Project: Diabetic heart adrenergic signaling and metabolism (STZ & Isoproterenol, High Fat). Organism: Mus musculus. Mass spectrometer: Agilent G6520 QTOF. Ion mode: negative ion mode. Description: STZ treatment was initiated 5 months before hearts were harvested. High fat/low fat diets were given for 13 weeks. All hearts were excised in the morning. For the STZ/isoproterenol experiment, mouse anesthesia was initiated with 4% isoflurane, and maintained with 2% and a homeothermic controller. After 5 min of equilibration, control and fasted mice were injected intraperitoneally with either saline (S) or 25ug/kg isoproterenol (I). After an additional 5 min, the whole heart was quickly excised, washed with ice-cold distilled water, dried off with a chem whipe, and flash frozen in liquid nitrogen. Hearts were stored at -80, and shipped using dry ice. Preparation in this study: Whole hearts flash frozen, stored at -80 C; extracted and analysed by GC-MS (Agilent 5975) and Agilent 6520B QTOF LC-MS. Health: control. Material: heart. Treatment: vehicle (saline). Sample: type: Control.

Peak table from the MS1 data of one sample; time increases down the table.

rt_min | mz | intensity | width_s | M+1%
6.51 | 852.540 | 3.9e3 | 59 | -
6.51 | 343.107 | 2.2e3 | 60 | -
6.51 | 137.015 | 1.5e3 | 14 | -
6.51 | 380.073 | 1.1e3 | 14 | -
6.51 | 271.089 | 9.9e2 | 8 | -
6.53 | 378.072 | 3.0e3 | 123 | -
6.53 | 879.565 | 1.9e3 | 45 | -
6.53 | 880.546 | 1.7e3 | 55 | -
6.53 | 359.099 | 8.9e2 | 23 | -
6.55 | 845.544 | 4.0e3 | 72 | -
6.55 | 93.028 | 2.0e3 | 57 | -
6.55 | 855.514 | 1.5e3 | 39 | -
6.55 | 876.535 | 1.0e3 | 5 | -
6.56 | 846.563 | 2.1e3 | 47 | -
6.56 | 856.512 | 1.3e3 | 25 | -
6.56 | 769.519 | 9.5e2 | 18 | -
6.56 | 116.956 | 8.6e2 | 62 | -
6.58 | 756.516 | 2.9e3 | 60 | 54
6.58 | 729.475 | 2.7e3 | 47 | -
6.58 | 671.438 | 1.5e3 | 64 | -
6.58 | 814.514 | 1.2e3 | 49 | -
6.58 | 693.421 | 8.6e2 | 61 | -
6.58 | 381.080 | 8.4e2 | 24 | -
6.60 | 853.542 | 1.9e3 | 72 | -
6.60 | 292.059 | 8.7e2 | 9 | -
6.60 | 170.995 | 8.4e2 | 26 | -
6.60 | 328.216 | 7.9e2 | 16 | -
6.60 | 724.473 | 7.9e2 | 73 | -
6.61 | 751.514 | 2.6e3 | 96 | -
6.61 | 171.093 | 1.8e3 | 24 | -
6.61 | 242.066 | 1.4e3 | 86 | -
6.61 | 247.030 | 1.2e3 | 23 | -
6.61 | 700.501 | 1.0e3 | 53 | -
6.61 | 120.030 | 8.6e2 | 65 | -
6.61 | 871.578 | 8.6e2 | 16 | -
6.61 | 641.535 | 7.9e2 | 28 | -
6.63 | 878.557 | 3.5e3 | 46 | -
6.63 | 730.471 | 1.8e3 | 56 | 54
6.63 | 823.533 | 9.3e2 | 25 | -
6.65 | 824.531 | 2.4e3 | 24 | -
6.65 | 854.528 | 2.4e3 | 74 | -
6.65 | 198.060 | 1.1e3 | 5 | -
6.65 | 699.459 | 8.8e2 | 45 | -
6.65 | 640.517 | 8.0e2 | 36 | -
6.65 | 161.035 | 7.8e2 | 10 | -
6.66 | 752.516 | 1.1e3 | 126 | -
6.68 | 858.518 | 1.2e3 | 17 | -
6.68 | 823.544 | 8.3e2 | 11 | -
6.70 | 726.489 | 9.5e2 | 11 | -
6.70 | 644.522 | 9.5e2 | 9 | -
6.73 | 804.532 | 1.2e3 | 76 | -
6.73 | 876.557 | 1.1e3 | 13 | -
6.73 | 171.123 | 9.1e2 | 16 | -
6.75 | 755.488 | 1.4e3 | 44 | -
6.75 | 268.063 | 1.0e3 | 27 | -
6.75 | 407.139 | 9.6e2 | 43 | -
6.75 | 894.553 | 8.8e2 | 97 | -
6.75 | 644.533 | 8.2e2 | 12 | -
6.76 | 796.505 | 1.3e3 | 48 | -
6.76 | 733.470 | 1.2e3 | 50 | 51
6.76 | 801.513 | 8.1e2 | 52 | -
6.78 | 221.055 | 1.3e3 | 16 | -
6.80 | 779.504 | 8.0e2 | 26 | -
6.81 | 656.547 | 1.9e3 | 151 | -
6.81 | 331.244 | 1.5e3 | 24 | 26
6.81 | 800.510 | 1.4e3 | 38 | -
6.81 | 806.528 | 9.0e2 | 14 | -
6.81 | 284.250 | 8.1e2 | 23 | -
6.83 | 738.477 | 1.5e3 | 106 | 53
6.83 | 442.112 | 9.6e2 | 7 | -
6.85 | 769.525 | 1.1e3 | 40 | -
6.86 | 208.052 | 1.1e3 | 12 | -
6.88 | 645.276 | 3.7e3 | 29 | 36
6.91 | 777.526 | 1.8e3 | 106 | -
6.91 | 855.528 | 1.2e3 | 11 | -
6.91 | 830.517 | 8.1e2 | 35 | -
6.93 | 829.525 | 1.1e3 | 57 | -
6.93 | 726.501 | 9.1e2 | 21 | 72
6.95 | 404.085 | 1.1e3 | 13 | -
6.95 | 984.960 | 8.1e2 | 17 | -
6.96 | 846.552 | 1.6e3 | 9 | -
6.99 | 129.083 | 1.6e3 | 20 | -
6.99 | 61.983 | 1.0e3 | 18 | -
6.99 | 683.564 | 9.4e2 | 24 | -
6.99 | 170.995 | 8.2e2 | 29 | -
7.01 | 752.524 | 9.4e2 | 16 | -
7.04 | 238.012 | 1.8e3 | 51 | -
7.04 | 271.089 | 8.3e2 | 7 | -
7.06 | 684.572 | 1.1e3 | 118 | -
7.06 | 248.959 | 9.0e2 | 50 | -
7.06 | 937.596 | 8.3e2 | 48 | -
7.08 | 305.232 | 8.1e2 | 14 | -
7.09 | 599.469 | 1.7e3 | 14 | 51
7.09 | 164.060 | 1.2e3 | 20 | -
7.09 | 163.030 | 9.9e2 | 38 | -
7.09 | 682.559 | 8.6e2 | 42 | -
7.11 | 726.515 | 9.2e2 | 5 | -
7.13 | 175.080 | 2.6e3 | 17 | -
7.13 | 778.530 | 1.3e3 | 104 | -
7.13 | 856.532 | 8.6e2 | 54 | -
